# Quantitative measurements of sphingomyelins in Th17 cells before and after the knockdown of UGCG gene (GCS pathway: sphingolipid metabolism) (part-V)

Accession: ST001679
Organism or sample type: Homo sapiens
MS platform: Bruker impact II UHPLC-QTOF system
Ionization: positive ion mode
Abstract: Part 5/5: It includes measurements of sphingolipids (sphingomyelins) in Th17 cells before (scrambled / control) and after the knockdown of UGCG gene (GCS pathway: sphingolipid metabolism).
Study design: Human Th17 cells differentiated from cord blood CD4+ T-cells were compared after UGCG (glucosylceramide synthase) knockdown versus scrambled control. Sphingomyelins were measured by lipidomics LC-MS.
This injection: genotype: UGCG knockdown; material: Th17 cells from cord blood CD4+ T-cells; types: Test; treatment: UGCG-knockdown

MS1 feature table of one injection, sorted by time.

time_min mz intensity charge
8.32 549.557 1.5e3 -
8.32 550.560 9.2e2 -
8.32 280.160 8.2e2 -
8.34 694.702 9.6e2 -
8.34 659.479 8.7e2 -
8.34 523.542 7.8e2 -
8.35 969.828 1.2e3 1
8.35 557.442 9.0e2 -
8.35 587.363 8.3e2 -
8.35 457.308 7.5e2 -
8.35 317.303 7.4e2 -
8.36 927.799 9.5e2 -
8.36 337.042 7.4e2 -
8.37 289.020 1.6e3 -
8.37 735.509 1.2e3 -
8.37 738.729 1.2e3 -
8.37 408.366 1.0e3 -
8.38 881.695 2.1e3 1
8.38 736.573 1.3e3 -
8.38 737.509 9.3e2 -
8.38 857.745 8.9e2 -
8.38 492.399 7.7e2 -
8.39 860.765 1.7e3 1
8.39 543.338 1.1e3 -
8.39 256.939 9.1e2 -
8.40 737.578 1.4e3 1
8.40 925.752 7.9e2 -
8.40 855.679 5.7e3 1
8.40 231.890 3.1e3 -
8.40 947.732 1.8e3 1
8.40 926.804 1.5e3 -
8.40 840.710 1.2e3 -
8.40 769.401 1.2e3 -
8.40 488.356 9.8e2 -
8.41 834.750 4.2e3 1
8.41 804.652 4.1e3 -
8.41 809.738 3.9e3 -
8.41 512.413 2.5e3 -
8.41 814.692 1.5e3 -
8.41 903.808 7.5e2 -
8.42 945.691 1.9e3 1
8.42 947.732 1.8e3 -
8.42 839.705 1.3e3 -
8.42 266.960 8.4e2 -
8.43 905.751 4.6e3 1
8.43 261.101 4.3e3 -
8.43 606.614 1.4e3 1
8.43 927.810 1.2e3 -
8.44 601.516 5.4e3 1
8.44 813.689 2.6e3 -
8.44 570.455 2.5e3 -
8.44 263.099 2.3e3 -
8.44 767.402 2.1e3 -
8.44 589.588 1.4e3 1
8.44 651.510 1.1e3 -
8.45 747.622 5.0e3 1
8.45 787.666 3.9e3 -
8.45 731.647 2.2e3 1
8.45 453.428 2.1e3 -
8.45 805.652 1.6e3 -
8.45 226.104 8.2e2 -
8.45 853.629 7.8e2 -
8.45 471.205 7.8e2 -
8.45 627.532 2.0e3 1
8.45 789.676 1.2e3 -
8.45 565.555 1.0e3 -
8.46 603.530 2.2e3 1
8.46 528.171 1.8e3 -
8.46 266.959 8.4e2 -
8.47 335.043 1.5e3 -
8.47 708.719 1.2e3 -
8.47 513.416 1.1e3 -
8.47 382.039 8.5e2 -
8.47 580.599 8.5e2 -
8.48 919.675 2.8e3 1
8.49 256.904 1.7e3 -
8.49 317.302 7.9e2 -
8.50 229.892 3.4e3 -
8.50 752.745 2.2e3 1
8.50 293.015 9.6e2 -
8.51 893.659 5.3e3 1
8.51 563.573 1.8e3 1
8.51 577.511 1.2e3 -
8.51 289.037 8.5e2 -
8.51 241.886 1.8e3 -
8.52 856.729 8.4e2 -
8.53 549.484 1.9e3 1
8.54 243.904 9.9e2 -
8.54 878.132 8.6e2 -
8.54 557.345 7.8e2 -
8.55 537.557 2.5e3 1
8.55 864.788 1.1e3 -
8.55 528.407 1.0e3 -
8.55 331.245 9.1e2 -
8.56 254.906 5.9e3 -
8.56 554.583 1.2e3 -
8.56 882.655 1.5e3 1
8.56 888.795 1.1e3 1
8.56 266.923 1.0e3 -
8.56 523.468 9.7e2 -
8.56 848.511 8.3e2 -
8.56 720.549 8.0e2 -
8.56 475.317 7.6e2 -
8.57 711.508 1.2e3 -
8.57 495.234 1.2e3 -
8.57 371.314 7.4e2 -
8.58 614.481 2.0e3 -
8.58 909.726 1.1e3 1
8.59 975.758 8.7e2 -
8.60 687.543 8.3e2 -
8.60 954.828 7.5e2 -
8.61 862.780 3.3e3 1
8.61 551.573 9.4e2 -
8.61 896.401 7.8e2 -
8.62 883.709 4.5e3 1
8.62 577.588 1.2e3 -
8.62 867.736 1.2e3 1
8.62 268.921 9.4e2 -
8.62 804.485 7.9e2 -
8.62 685.494 1.2e3 1
8.62 661.529 1.1e3 -
8.62 811.713 7.4e2 -
8.64 496.229 1.6e3 -
8.64 885.776 9.4e2 1
8.64 308.035 8.0e2 -
8.64 325.318 8.0e2 -
8.65 841.720 2.5e3 1
8.65 535.505 1.5e3 1
8.65 847.820 1.3e3 1
8.65 785.695 1.1e3 -
8.65 869.799 1.0e3 -
8.65 262.103 8.8e2 -
8.65 709.536 8.2e2 -
8.66 803.668 8.0e2 -
8.66 834.683 7.9e2 -
8.67 470.418 8.8e2 -
8.67 881.659 8.2e2 -
8.67 634.646 7.6e2 -
8.67 947.705 3.5e3 1
8.67 949.753 2.0e3 1
8.67 382.040 9.1e2 -
8.68 509.490 2.0e3 1
8.69 603.531 3.6e3 1
8.69 775.653 2.9e3 1
8.69 928.826 1.8e3 1
8.69 703.411 7.6e2 -
8.70 815.697 3.7e3 1
8.70 759.679 1.3e3 1
8.70 481.459 9.4e2 -
8.70 933.780 8.2e2 -
8.70 537.523 8.0e2 -
8.71 352.243 8.1e2 -
8.72 921.691 4.9e3 1
8.72 382.105 2.7e3 -
8.74 854.579 9.2e2 -
8.74 515.410 7.5e2 -
8.75 736.751 1.4e3 1
8.75 623.451 8.6e2 -
8.76 854.798 9.3e2 -
8.76 791.559 8.4e2 -
8.78 287.022 2.8e3 -
8.78 577.514 1.4e3 1
8.78 899.683 1.0e3 -
8.78 892.819 8.6e2 -
8.78 780.776 8.0e2 -
8.79 371.256 7.9e2 -
8.81 591.604 1.4e3 -
8.81 592.607 8.7e2 -
8.81 284.329 8.1e2 -
8.81 579.531 8.0e2 -
8.81 608.631 7.9e2 -
8.82 491.307 8.5e2 -
8.82 803.113 7.7e2 -
8.82 547.400 7.6e2 -
8.84 551.500 1.5e3 1
8.84 866.804 1.3e3 -
8.84 910.687 1.3e3 1
8.84 891.812 1.2e3 -
8.84 385.342 8.3e2 -
8.85 911.740 1.9e3 1
8.85 565.587 1.0e3 -
8.86 587.364 8.0e2 -
8.88 890.811 1.8e3 -
8.89 839.742 1.3e3 1
8.89 856.720 2.1e3 -
8.89 886.729 1.9e3 1
8.89 275.256 9.3e2 -
8.89 834.786 8.7e2 -
8.89 725.552 7.8e2 -
8.90 563.537 2.2e3 1
8.90 605.620 7.4e2 -
8.91 535.505 2.8e3 -
8.91 808.770 1.2e3 1
8.91 853.665 1.1e3 -
8.92 885.725 3.4e3 -
8.92 864.797 2.9e3 1
8.92 715.526 1.4e3 1
8.92 673.586 1.1e3 1
8.92 327.901 7.4e2 -
8.93 689.559 3.4e3 1
8.93 813.726 3.0e3 1
8.93 869.752 1.0e3 -
8.93 571.426 9.4e2 -
8.93 580.417 8.6e2 -
8.93 832.697 8.1e2 -
8.93 396.825 7.7e2 -
8.94 951.771 2.7e3 1
8.94 831.704 1.5e3 -
8.94 536.508 9.6e2 -
8.94 930.842 2.5e3 1
8.94 875.848 9.9e2 1
8.94 748.539 8.2e2 -
8.95 482.403 2.9e3 -
8.95 233.888 1.0e3 -
8.95 935.797 8.4e2 -
8.95 579.604 8.0e2 -
8.97 859.710 5.5e3 1
8.97 546.397 1.8e3 -
8.97 422.213 1.6e3 -
8.97 932.850 9.2e2 -
8.97 333.280 8.9e2 -
8.97 352.244 7.6e2 -
8.98 537.521 6.0e3 1
8.98 424.211 9.5e2 -
8.99 838.781 5.9e3 1
8.99 509.490 4.3e3 1
8.99 787.711 4.1e3 1
8.99 843.736 1.8e3 1
8.99 523.470 8.5e2 -
8.99 497.233 7.5e2 -
9.00 789.617 8.2e2 -
9.01 949.720 4.6e3 1
9.01 803.113 9.1e2 -
9.03 565.352 1.0e3 -
9.03 659.509 8.2e2 -
9.04 258.277 1.1e3 -
9.04 371.256 8.8e2 -
9.05 679.428 7.8e2 -
9.05 513.319 7.7e2 -
9.06 923.706 2.4e3 1
9.06 829.718 1.1e3 -
9.06 577.515 9.3e2 -
9.06 332.102 7.9e2 -
9.09 659.479 8.9e2 2
9.09 383.108 8.1e2 -
9.09 628.376 7.4e2 -
9.10 736.571 8.3e2 -
9.11 284.293 8.5e2 -
9.11 584.470 1.6e3 -
9.12 454.244 1.0e3 -
9.13 587.364 7.6e2 -
9.14 288.217 1.0e3 -
9.14 579.531 9.1e2 -
9.16 471.205 7.5e2 -
9.16 337.041 7.5e2 -
9.17 289.037 8.4e2 -
9.18 593.620 1.4e3 -
9.18 357.298 9.4e2 -
9.19 686.436 7.4e2 -
9.21 892.828 1.1e3 1
9.21 458.345 8.4e2 -
9.21 979.801 7.7e2 1
9.22 913.756 1.2e3 1
9.22 214.250 8.5e2 -
9.22 326.842 7.6e2 -
9.22 841.757 3.0e3 1
9.22 836.802 1.4e3 1
9.22 291.055 8.3e2 -
9.23 563.537 3.3e3 1
9.23 958.872 7.4e2 -
9.24 881.696 9.3e2 1
9.24 293.015 8.6e2 -
9.27 326.206 8.6e2 -
9.29 887.741 2.0e3 1
9.29 565.554 1.6e3 1
9.29 866.812 1.6e3 1
9.29 880.128 8.0e2 -
9.30 932.858 3.7e3 1
9.30 551.500 1.3e3 1
9.30 810.785 8.6e2 -
9.31 815.742 5.5e3 1
9.31 953.786 4.3e3 1
9.31 937.813 1.1e3 1
9.36 760.460 7.6e2 -
9.38 911.798 3.8e3 1
9.38 691.575 1.4e3 1
9.38 951.735 9.4e2 -
9.38 681.491 7.7e2 -
9.38 308.050 7.5e2 -
9.39 337.042 7.9e2 -
9.39 371.256 7.7e2 -
9.41 494.230 3.1e3 -
9.42 492.399 7.4e2 -
9.43 289.255 9.2e2 -
9.43 514.873 8.6e2 -
9.44 461.877 7.7e2 -
9.48 885.782 3.7e3 1
9.49 289.037 9.5e2 -
9.49 262.104 8.0e2 -
9.49 275.005 7.9e2 -
9.49 371.099 1.1e3 -
9.51 398.823 8.2e2 -
9.54 941.787 8.2e2 1
9.54 920.858 7.4e2 -
9.54 553.367 7.6e2 -
9.56 332.296 1.4e3 -
9.56 326.206 7.5e2 -
9.57 894.842 8.9e2 1
9.57 706.587 8.1e2 -
9.58 915.771 1.2e3 1
9.59 885.764 1.9e3 1
9.59 591.569 8.2e2 -
9.61 384.104 1.5e3 -
9.62 960.888 1.0e3 -
9.63 981.816 1.4e3 1
9.64 607.449 7.6e2 -
9.65 425.363 9.0e2 -
9.65 535.333 8.1e2 -
9.66 961.892 7.8e2 -
9.67 521.827 8.3e2 -
9.68 843.773 1.8e3 1
9.68 1111.696 8.4e2 -
9.68 537.521 7.9e2 -
9.69 859.746 5.3e3 1
9.69 565.553 3.2e3 1
9.71 736.571 8.4e2 -
9.71 308.952 7.6e2 -
9.72 666.431 7.6e2 -
9.74 934.873 1.5e3 1
9.75 955.802 2.2e3 1
9.77 444.330 9.2e2 -
9.79 399.323 9.1e2 -
9.80 326.842 7.9e2 -
9.82 245.900 8.5e2 -
9.84 736.573 9.4e2 -
9.84 328.382 7.6e2 -
9.87 929.787 5.7e3 1
9.87 913.814 1.5e3 1
9.88 908.858 4.2e3 1
9.91 289.037 7.6e2 -
9.92 319.282 1.2e3 -
9.93 371.257 9.5e2 -
9.93 445.118 9.1e2 -
9.93 531.823 7.4e2 -
9.95 228.267 9.3e2 -
9.95 238.085 7.4e2 -
9.96 637.466 9.9e2 -
9.96 283.174 8.2e2 -
9.96 268.921 7.5e2 -
9.97 736.572 8.1e2 -
9.98 943.803 1.1e3 -
9.98 969.816 8.2e2 -
9.99 922.873 1.1e3 1
10.00 944.805 9.3e2 -
10.00 475.317 8.8e2 -
10.00 269.964 7.6e2 -
10.01 988.918 7.8e2 -
10.02 333.297 1.1e3 -
10.04 1009.847 8.3e2 -
10.06 226.104 9.8e2 -
10.06 262.104 7.7e2 -
10.09 1087.833 7.6e2 1
10.10 1071.857 9.2e2 -
10.10 887.776 8.9e2 1
10.13 789.618 7.7e2 -
10.15 393.294 8.2e2 -
10.16 983.832 1.6e3 1
10.17 383.109 7.7e2 -
10.18 962.904 1.1e3 1
10.19 397.308 8.0e2 -
10.23 325.319 8.1e2 -
10.24 688.517 1.1e3 -
10.25 1085.874 1.8e3 1
10.25 1080.920 1.1e3 1
10.26 1101.847 1.7e3 1
10.26 720.550 7.6e2 -
10.26 413.305 8.6e2 -
10.28 556.439 2.2e3 -
10.29 644.491 1.3e3 -
10.29 524.365 7.7e2 -
10.31 957.818 3.0e3 1
10.31 257.301 2.9e3 -
10.31 936.889 2.1e3 1
10.31 329.860 8.6e2 -
10.32 736.572 8.8e2 -
10.32 941.843 8.8e2 1
10.33 214.893 1.8e3 -
10.33 281.903 7.5e2 -
10.36 332.102 8.6e2 -
10.36 275.005 7.6e2 -
10.37 266.923 8.1e2 -
10.37 375.345 1.1e3 -
10.37 767.531 9.2e2 -
10.41 394.350 1.4e3 -
10.42 327.901 8.4e2 -
10.43 971.833 8.3e2 -
10.43 950.904 8.0e2 1
10.45 543.840 7.8e2 -
10.46 212.895 4.5e3 -
10.46 897.405 1.0e3 -
